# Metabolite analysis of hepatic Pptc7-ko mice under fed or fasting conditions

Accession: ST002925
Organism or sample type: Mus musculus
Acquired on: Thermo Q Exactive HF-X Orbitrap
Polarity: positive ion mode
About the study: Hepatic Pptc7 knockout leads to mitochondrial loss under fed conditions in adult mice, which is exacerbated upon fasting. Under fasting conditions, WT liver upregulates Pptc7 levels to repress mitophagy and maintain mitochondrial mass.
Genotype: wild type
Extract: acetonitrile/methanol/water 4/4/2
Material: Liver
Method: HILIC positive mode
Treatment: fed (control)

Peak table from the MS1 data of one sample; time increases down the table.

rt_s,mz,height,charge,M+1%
491,225.207,2.7e5,-,-
492,210.050,2.7e6,1,9
492,482.360,9.5e5,1,27
492,468.308,5.2e5,-,-
492,103.055,4.0e5,-,-
492,286.036,3.5e5,-,-
492,292.053,3.3e5,-,-
492,504.342,3.0e5,-,-
492,368.039,2.8e5,-,-
493,172.133,2.8e6,1,11
493,407.189,3.6e5,-,-
493,226.024,2.6e5,-,-
493,274.201,2.4e5,-,-
493,192.159,1.5e6,1,10
494,828.551,4.3e5,-,-
495,74.097,2.3e6,1,5
495,124.087,8.6e5,-,-
496,239.142,1.1e6,1,10
496,148.079,6.5e5,-,-
496,570.283,3.3e5,1,27
496,100.113,2.7e5,-,-
497,156.954,9.7e5,-,-
497,197.981,3.8e5,-,-
497,191.139,3.3e5,-,-
497,173.165,2.7e5,-,-
497,451.215,3.4e5,-,-
498,117.102,8.7e5,-,-
498,526.314,5.3e5,1,28
499,157.133,2.5e6,1,9
499,166.090,8.1e5,1,11
499,85.077,4.3e5,-,-
500,792.569,6.1e5,1,48
500,240.109,4.6e5,-,-
500,262.091,3.4e5,-,-
500,261.163,3.4e5,-,-
500,495.241,2.8e5,1,24
500,188.176,2.5e5,-,-
500,180.149,2.5e5,-,-
501,112.112,7.5e5,-,-
501,112.087,6.5e5,-,-
